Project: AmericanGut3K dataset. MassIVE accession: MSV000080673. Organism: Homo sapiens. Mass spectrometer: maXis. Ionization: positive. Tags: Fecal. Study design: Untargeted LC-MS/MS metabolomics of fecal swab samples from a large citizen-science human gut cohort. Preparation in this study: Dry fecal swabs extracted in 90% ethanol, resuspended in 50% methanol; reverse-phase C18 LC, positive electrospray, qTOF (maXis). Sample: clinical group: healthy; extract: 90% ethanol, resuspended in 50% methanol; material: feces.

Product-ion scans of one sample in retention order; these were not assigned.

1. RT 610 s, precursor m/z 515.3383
135.122	38
137.095	47
175.111	36
195.091	30
256.268	32
257.139	44
267.161	29
353.246	48
409.481	62
433.229	26
469.287	52
469.311	100
470.309	29
477.004	24
512.313	27
513.317	42
513.377	29
513.496	56

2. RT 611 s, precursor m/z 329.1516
88.073	4
90.974	4
95.085	4
109.102	3
124.090	4
136.999	3
158.962	3
164.151	3
190.899	4
207.126	4
227.140	3
283.148	3
283.174	4
286.906	3
286.996	3
287.310	3
287.953	4
329.156	100

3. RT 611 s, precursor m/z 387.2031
92.056	5
101.072	6
187.117	5
212.004	8
299.153	5
313.007	5
341.177	7
342.198	4
343.190	4
385.253	45
385.336	6
387.198	100

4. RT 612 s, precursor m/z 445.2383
145.083	6
150.028	5
208.888	4
227.206	8
295.187	3
343.207	3
399.227	7
400.202	3
400.236	4
401.184	3
442.275	5
442.314	6
443.210	6
443.255	6
443.339	33
445.241	100

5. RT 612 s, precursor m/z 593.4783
87.045	9
178.116	7
212.025	9
297.149	7
310.307	15
311.311	9
403.067	9
473.307	7
479.321	12
531.232	8
547.375	13
571.003	10
573.871	9
574.531	11
590.367	7
591.293	7
591.365	8
593.471	100

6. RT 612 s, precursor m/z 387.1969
126.027	4
130.074	5
192.997	3
212.115	3
217.061	3
238.148	5
328.901	9
341.206	8
342.198	3
385.256	21
385.292	10
387.195	100

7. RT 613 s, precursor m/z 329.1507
90.974	100
158.968	31
162.896	57
283.158	50
284.158	48
327.217	55
327.255	38
327.344	60

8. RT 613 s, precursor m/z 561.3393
97.023	4
124.088	4
175.030	4
183.062	4
282.280	12
309.325	4
319.135	5
354.971	4
457.261	7
505.376	5
515.324	18
543.511	4
556.980	5
558.274	6
558.346	5
559.314	4
559.384	100
559.523	44

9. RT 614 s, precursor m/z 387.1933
80.948	3
109.098	4
208.914	9
282.283	7
283.149	4
304.984	5
341.193	17
342.212	8
345.760	6
385.232	8
385.263	29
387.198	100

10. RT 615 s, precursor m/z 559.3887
87.044	100
97.101	46
173.024	42
183.060	56
304.101	42
322.968	34
355.240	39
379.157	63
396.906	51
457.276	58
474.689	41
489.336	39
515.314	59
516.329	58
556.357	36
556.414	64
556.970	39
557.377	34

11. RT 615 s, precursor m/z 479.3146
87.971	4
98.984	23
100.989	4
116.994	5
124.935	11
217.122	4
311.130	9
343.018	4
407.815	4
418.282	4
437.022	3
476.300	3
479.322	100

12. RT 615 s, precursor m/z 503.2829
109.097	3
168.078	4
184.888	3
256.893	4
280.186	3
365.016	3
399.237	7
400.078	4
418.995	3
433.463	3
457.279	16
459.299	4
461.001	3
499.560	3
501.323	5
501.375	13
501.498	6
503.285	100

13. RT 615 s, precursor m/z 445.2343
89.058	4
167.061	4
173.047	3
194.973	4
208.967	5
291.068	4
299.148	5
309.136	6
309.163	4
357.193	5
399.233	9
399.261	6
427.163	6
443.053	3
443.211	7
443.295	25
443.333	22
445.241	100

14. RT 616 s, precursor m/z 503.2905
159.114	5
161.130	5
199.100	6
268.993	4
335.083	4
336.990	6
399.242	5
422.965	4
437.195	8
445.467	5
457.277	13
458.296	9
459.356	4
498.673	3
500.328	5
501.307	8
501.369	4
503.284	100

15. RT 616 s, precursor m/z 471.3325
138.981	7
140.942	9
171.136	10
236.051	5
258.878	4
282.979	5
303.117	10
333.115	5
336.981	5
414.874	5
425.258	7
427.273	4
468.291	7
468.447	5
468.543	8
469.312	5
469.355	5
471.332	100

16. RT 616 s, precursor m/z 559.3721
87.047	7
124.084	4
158.052	4
179.118	4
183.068	4
183.096	4
298.250	5
333.193	8
444.326	4
457.272	7
469.300	4
515.315	6
516.319	5
556.377	10
556.572	4
556.985	5
557.276	4
559.380	100

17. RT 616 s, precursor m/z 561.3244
90.977	5
173.092	4
185.117	4
263.239	4
282.283	6
310.309	6
327.321	3
327.343	4
470.317	4
473.022	3
515.313	4
519.068	4
558.313	3
558.406	7
559.292	6
559.380	89
559.523	46
561.324	100

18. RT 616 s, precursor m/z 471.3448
105.068	84
200.113	58
219.060	71
251.089	71
260.834	64
270.950	52
366.066	52
386.977	71
389.288	100
406.945	64
423.357	84
468.496	81
469.473	55

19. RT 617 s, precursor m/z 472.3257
98.981	20
140.068	15
249.071	11
277.141	11
315.209	17
318.793	14
346.192	16
366.695	20
386.040	13
394.932	18
427.280	11
441.235	13
469.126	17
470.333	10
472.330	100

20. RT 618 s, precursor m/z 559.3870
83.066	6
117.086	10
131.083	7
140.976	7
226.952	5
238.150	9
242.263	6
283.262	5
286.217	5
387.254	6
422.958	7
487.317	7
496.300	8
515.332	15
539.365	5
556.374	8
557.367	24
559.380	100

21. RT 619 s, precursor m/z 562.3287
124.084	6
206.197	7
282.285	6
299.302	11
310.314	6
325.269	6
445.243	11
457.278	10
469.314	8
470.318	6
485.232	6
499.995	6
515.320	8
559.380	100
559.521	46
560.390	36
560.515	20
562.323	26

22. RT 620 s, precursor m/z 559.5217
87.044	15
156.985	9
203.124	18
263.164	8
311.187	8
343.221	7
399.230	12
411.370	7
414.822	7
501.301	7
513.247	9
515.007	7
515.319	25
517.331	9
557.301	10
557.385	16
557.512	12
559.518	100

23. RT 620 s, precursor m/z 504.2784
253.190	12
292.228	14
301.123	14
310.955	12
311.284	10
336.986	13
377.840	10
427.238	18
437.205	12
438.185	16
457.276	30
459.286	11
479.971	11
501.346	16
501.383	10
501.518	10
502.381	28
504.284	100

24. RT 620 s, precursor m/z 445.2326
89.983	4
162.995	8
177.108	5
252.875	7
265.044	4
281.024	5
291.076	4
341.192	4
376.249	6
399.229	9
443.248	4
443.302	33
443.346	13
445.238	100

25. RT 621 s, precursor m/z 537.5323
148.074	5
215.089	7
281.231	6
281.290	11
282.276	100
283.283	27
299.308	25
300.262	6
300.305	6
309.330	7
363.784	5
368.952	5
391.832	6
399.250	7
415.233	6
479.322	6
497.919	5
535.325	7

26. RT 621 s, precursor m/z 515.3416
121.098	38
174.999	53
218.154	100
254.983	45
257.190	40
275.244	49
283.139	66
283.262	51
290.821	47
295.188	40
469.296	87
489.802	55
493.206	43
498.280	51
512.462	60
513.346	53
513.382	49
513.494	49

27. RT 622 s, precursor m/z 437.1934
98.982	100
100.986	4
103.039	5
116.995	5
156.182	5
227.202	3
267.166	4
270.972	3
376.291	3
379.208	3
398.976	4
401.226	4
434.456	3
435.216	7
437.198	14

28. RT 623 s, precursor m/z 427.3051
90.975	15
125.128	5
131.071	7
240.742	8
258.887	4
268.121	5
292.151	6
368.234	5
381.288	5
382.841	4
387.176	6
393.125	7
425.139	6
425.215	4
427.305	100

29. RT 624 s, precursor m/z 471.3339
94.904	7
187.037	7
228.204	9
255.106	4
270.971	5
316.917	4
338.359	6
345.202	5
349.216	7
353.214	7
359.917	5
408.247	4
425.300	7
426.915	5
427.933	5
468.992	5
469.316	8
471.327	100

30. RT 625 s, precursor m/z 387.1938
283.158	25
327.192	13
341.164	19
341.194	14
371.228	27
385.184	29
385.261	100

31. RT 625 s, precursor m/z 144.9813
121.965	100
131.962	19
144.981	13

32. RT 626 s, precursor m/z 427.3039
91.055	4
92.879	3
205.104	3
206.114	4
229.049	7
247.083	3
281.295	4
294.930	4
310.121	5
357.082	3
360.976	4
408.392	4
409.266	4
425.283	3
427.303	100

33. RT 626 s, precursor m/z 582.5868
173.153	9
209.195	8
268.229	7
281.292	20
282.280	57
283.275	16
299.305	25
308.292	7
309.325	7
348.938	6
445.241	9
531.942	7
537.531	100
538.541	33
539.546	12
549.263	9
580.342	13
580.537	10

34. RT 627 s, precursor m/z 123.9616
83.059	84
123.963	100

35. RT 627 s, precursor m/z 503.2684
271.144	24
355.196	35
425.837	20
457.281	51
458.281	29
478.895	45
500.344	28
501.192	19
501.284	20
501.342	100

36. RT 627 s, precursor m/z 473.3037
188.069	5
243.137	4
267.180	4
307.098	4
314.863	8
363.814	4
398.260	4
404.141	6
427.968	4
429.392	4
441.262	6
470.348	4
471.328	100
473.307	30

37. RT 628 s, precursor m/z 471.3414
80.949	60
199.989	42
237.067	33
240.832	46
348.985	37
385.147	46
400.878	100
400.993	52
404.976	77
423.322	52
427.273	44
431.495	88
451.399	40
468.259	40
468.302	52
468.347	46
468.553	40

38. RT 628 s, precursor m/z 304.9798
91.056	81
113.055	69
213.237	100
243.122	72
286.176	84
290.882	62
303.305	50

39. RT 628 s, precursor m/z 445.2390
107.965	2
195.136	3
203.156	3
277.037	3
304.930	4
353.178	4
389.340	3
398.976	3
399.236	14
399.273	3
409.169	3
443.197	3
443.309	15
443.324	17
445.240	100

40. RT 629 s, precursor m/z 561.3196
559.379	16
559.456	3
559.519	100

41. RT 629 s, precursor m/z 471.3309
87.042	3
217.084	5
263.154	4
334.962	3
372.246	4
425.279	3
433.328	3
468.370	3
469.280	6
469.310	4
469.349	4
469.426	5
471.330	100

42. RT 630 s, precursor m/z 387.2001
87.040	4
89.059	7
138.050	3
185.119	5
199.095	5
216.922	3
262.900	3
307.148	3
341.190	25
342.250	3
343.225	4
347.910	4
355.153	5
371.224	3
385.179	3
385.255	51
385.289	11
387.195	100

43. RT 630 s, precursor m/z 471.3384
106.858	72
137.052	67
141.078	77
163.114	100
177.101	77
186.943	64
204.982	56
272.985	69
321.316	64
322.978	59
390.976	90
406.148	72
423.327	95
468.278	59
468.350	67
468.548	77
469.311	87
469.346	92

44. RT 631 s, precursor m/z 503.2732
215.145	31
240.966	56
271.111	27
299.018	25
327.136	29
334.987	43
357.194	35
359.199	57
371.352	40
382.971	39
413.762	29
432.960	28
443.430	33
457.188	27
457.287	100
458.278	56
463.263	55
501.373	75

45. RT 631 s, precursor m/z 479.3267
83.084	7
98.983	5
124.937	20
142.951	5
150.933	5
178.989	5
197.184	4
200.212	7
223.093	5
267.165	4
345.230	3
368.993	6
448.137	4
460.267	4
477.279	5
477.362	5
479.324	100
